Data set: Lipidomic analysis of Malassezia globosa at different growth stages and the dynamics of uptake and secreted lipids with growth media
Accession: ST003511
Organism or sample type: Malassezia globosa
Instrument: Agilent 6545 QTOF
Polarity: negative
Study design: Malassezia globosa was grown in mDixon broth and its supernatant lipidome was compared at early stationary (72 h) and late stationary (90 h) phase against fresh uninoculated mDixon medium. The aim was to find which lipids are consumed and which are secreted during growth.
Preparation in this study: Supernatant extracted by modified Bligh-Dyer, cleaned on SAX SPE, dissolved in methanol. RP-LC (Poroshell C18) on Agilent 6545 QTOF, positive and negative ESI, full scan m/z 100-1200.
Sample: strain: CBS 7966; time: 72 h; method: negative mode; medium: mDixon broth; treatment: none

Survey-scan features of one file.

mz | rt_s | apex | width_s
1285.290 | 940 | 1.2e3 | 4
281.250 | 940 | 1.0e3 | 2
1246.279 | 941 | 1.3e3 | 4
314.080 | 941 | 9.5e2 | 5
1287.288 | 941 | 9.2e2 | 6
249.021 | 941 | 2.0e3 | 35
218.031 | 942 | 1.4e3 | 10
685.590 | 942 | 1.0e3 | 2
159.021 | 942 | 1.2e3 | 3
129.000 | 943 | 1.3e3 | 22
246.065 | 943 | 1.0e3 | 4
128.998 | 943 | 9.1e2 | 5
160.009 | 944 | 1.0e3 | 8
191.016 | 944 | 1.9e3 | 4
175.873 | 944 | 1.3e3 | 7
415.323 | 944 | 1.1e3 | 12
218.015 | 944 | 8.8e2 | 9
1198.276 | 945 | 1.2e3 | 5
1139.262 | 945 | 1.1e3 | 4
1180.279 | 945 | 1.0e3 | 6
1168.274 | 945 | 8.9e2 | 6
1084.279 | 946 | 1.5e3 | 4
1197.277 | 946 | 1.5e3 | 5
1127.268 | 946 | 1.4e3 | 5
1083.277 | 946 | 1.3e3 | 5
462.314 | 947 | 1.0e3 | 15
248.969 | 947 | 1.2e3 | 2
503.322 | 947 | 1.1e3 | 9
185.011 | 948 | 9.1e2 | 7
221.009 | 948 | 9.9e2 | 6
504.322 | 948 | 9.5e2 | 5
162.006 | 949 | 9.0e2 | 3
429.303 | 949 | 1.4e3 | 12
219.011 | 949 | 1.2e3 | 3
231.012 | 950 | 1.1e3 | 24
490.321 | 950 | 9.5e2 | 3
1123.219 | 950 | 9.9e2 | 5
461.330 | 950 | 9.5e2 | 6
1125.217 | 951 | 1.1e3 | 4
160.008 | 952 | 1.1e3 | 4
176.020 | 952 | 9.8e2 | 11
220.012 | 953 | 8.9e2 | 6
247.061 | 953 | 1.8e3 | 6
443.319 | 953 | 1.1e3 | 3
1107.278 | 953 | 9.9e2 | 5
1108.280 | 954 | 1.1e3 | 6
119.025 | 954 | 1.0e3 | 4
429.285 | 955 | 9.4e2 | 8
173.010 | 955 | 1.3e3 | 3
265.148 | 955 | 1.1e3 | 7
500.309 | 955 | 8.8e2 | 3
428.308 | 956 | 9.3e2 | 10
248.971 | 957 | 1.9e3 | 11
116.026 | 957 | 1.1e3 | 5
235.023 | 958 | 1.1e3 | 6
231.014 | 959 | 1.0e3 | 8
163.003 | 959 | 1.0e3 | 2
445.318 | 960 | 9.3e2 | 6
218.015 | 960 | 9.0e2 | 9
532.321 | 960 | 1.5e3 | 21
281.251 | 960 | 9.8e2 | 11
182.988 | 961 | 1.4e3 | 15
246.065 | 962 | 1.2e3 | 6
160.009 | 963 | 1.2e3 | 11
134.895 | 963 | 9.7e2 | 4
415.312 | 965 | 9.3e2 | 3
610.564 | 965 | 9.8e2 | 3
505.317 | 965 | 9.2e2 | 4
248.971 | 966 | 1.8e3 | 18
231.012 | 966 | 9.2e2 | 8
192.015 | 967 | 9.9e2 | 6
609.559 | 967 | 1.0e3 | 4
245.030 | 967 | 1.0e3 | 5
233.030 | 968 | 1.1e3 | 3
139.007 | 969 | 1.5e3 | 6
118.996 | 969 | 1.1e3 | 10
487.352 | 969 | 1.5e3 | 4
105.017 | 970 | 2.0e3 | 1
529.323 | 970 | 1.6e3 | 3
193.011 | 971 | 1.2e3 | 1
501.308 | 971 | 1.1e3 | 5
129.003 | 971 | 1.0e3 | 7
123.902 | 972 | 1.4e3 | 6
116.928 | 973 | 1.3e3 | 9
275.019 | 973 | 9.9e2 | 11
415.321 | 973 | 1.3e3 | 10
107.025 | 973 | 1.1e3 | 6
429.304 | 974 | 1.1e3 | 4
490.318 | 975 | 9.7e2 | 2
155.017 | 975 | 9.2e2 | 2
221.009 | 975 | 9.4e2 | 6
276.019 | 976 | 1.1e3 | 3
257.938 | 976 | 9.1e2 | 2
202.002 | 976 | 9.9e2 | 3
463.323 | 977 | 8.9e2 | 3
148.008 | 977 | 1.5e3 | 7
326.188 | 977 | 8.9e2 | 6
186.956 | 979 | 1.1e3 | 2
221.024 | 980 | 9.5e2 | 3
1064.254 | 980 | 1.4e3 | 5
109.041 | 980 | 9.8e2 | 14
118.997 | 981 | 8.9e2 | 2
1063.252 | 982 | 1.3e3 | 5
160.009 | 982 | 1.1e3 | 12
428.307 | 983 | 8.9e2 | 16
505.318 | 983 | 8.8e2 | 24
174.025 | 983 | 1.4e3 | 4
220.028 | 983 | 1.1e3 | 4
201.056 | 983 | 9.6e2 | 10
245.030 | 983 | 8.8e2 | 1
223.028 | 984 | 1.0e3 | 3
159.032 | 984 | 9.1e2 | 13
429.286 | 984 | 9.7e2 | 6
173.028 | 985 | 9.7e2 | 6
170.833 | 985 | 1.7e3 | 4
193.012 | 985 | 1.2e3 | 7
176.020 | 986 | 1.2e3 | 4
145.898 | 986 | 1.2e3 | 2
192.015 | 987 | 1.2e3 | 3
189.022 | 987 | 9.1e2 | 17
429.304 | 987 | 1.7e3 | 3
129.004 | 987 | 1.2e3 | 2
162.007 | 987 | 9.2e2 | 6
265.149 | 988 | 1.1e3 | 11
444.321 | 988 | 8.9e2 | 3
190.019 | 988 | 1.5e3 | 6
128.999 | 988 | 1.4e3 | 14
462.313 | 988 | 1.2e3 | 14
1009.131 | 988 | 8.9e2 | 7
415.322 | 989 | 1.6e3 | 11
176.005 | 989 | 1.1e3 | 6
340.204 | 989 | 9.4e2 | 8
561.327 | 989 | 8.9e2 | 8
116.026 | 989 | 1.3e3 | 4
501.312 | 990 | 1.0e3 | 7
1176.782 | 990 | 8.8e2 | 17
156.014 | 990 | 1.4e3 | 12
134.895 | 990 | 1.1e3 | 2
219.011 | 990 | 8.8e2 | 8
729.618 | 991 | 1.9e3 | 10
558.331 | 991 | 1.9e3 | 13
161.005 | 991 | 1.3e3 | 6
462.316 | 991 | 1.1e3 | 5
607.461 | 991 | 1.0e3 | 6
1028.869 | 991 | 9.6e2 | 6
471.382 | 991 | 1.3e3 | 9
231.014 | 992 | 1.3e3 | 11
501.306 | 992 | 1.0e3 | 9
443.320 | 992 | 9.7e2 | 11
1055.046 | 992 | 1.7e3 | 6
206.015 | 992 | 1.2e3 | 19
461.330 | 992 | 1.0e3 | 7
565.380 | 992 | 9.1e2 | 10
443.351 | 992 | 1.4e3 | 15
246.065 | 992 | 1.3e3 | 5
429.284 | 992 | 8.9e2 | 12
418.326 | 993 | 1.0e3 | 7
1058.044 | 993 | 9.6e2 | 6
950.163 | 993 | 1.3e3 | 3
161.012 | 993 | 8.8e2 | 2
217.035 | 994 | 9.3e2 | 13
218.015 | 994 | 9.1e2 | 6
142.925 | 994 | 1.1e3 | 9
312.173 | 994 | 9.3e2 | 7
216.016 | 994 | 9.7e2 | 4
145.049 | 995 | 1.3e3 | 1
118.997 | 995 | 1.2e3 | 7
788.076 | 995 | 1.1e3 | 4
877.126 | 995 | 1.5e3 | 5
949.165 | 995 | 1.4e3 | 5
219.028 | 995 | 1.2e3 | 22
557.370 | 995 | 1.0e3 | 16
174.024 | 996 | 1.4e3 | 6
787.075 | 996 | 1.2e3 | 5
230.014 | 996 | 1.0e3 | 11
118.001 | 996 | 9.2e2 | 3
217.013 | 997 | 1.2e3 | 6
658.518 | 997 | 9.4e2 | 6
504.322 | 997 | 8.7e2 | 11
175.021 | 998 | 1.7e3 | 9
247.025 | 998 | 1.2e3 | 7
502.325 | 998 | 9.0e2 | 16
116.928 | 998 | 1.5e3 | 4
246.064 | 999 | 8.8e2 | 3
726.505 | 999 | 1.6e3 | 5
246.066 | 999 | 1.0e3 | 4
517.322 | 999 | 1.8e3 | 57
728.506 | 1000 | 1.4e3 | 4
297.048 | 1000 | 1.2e3 | 5
414.330 | 1000 | 9.6e2 | 2
490.327 | 1000 | 9.3e2 | 3
134.865 | 1001 | 1.4e3 | 5
1343.313 | 1001 | 1.3e3 | 6
1265.303 | 1001 | 1.0e3 | 5
1248.312 | 1001 | 9.6e2 | 4
1273.311 | 1001 | 1.6e3 | 3
1330.298 | 1001 | 1.1e3 | 2
174.829 | 1001 | 1.1e3 | 2
1289.304 | 1001 | 9.7e2 | 4
1272.312 | 1001 | 9.3e2 | 4
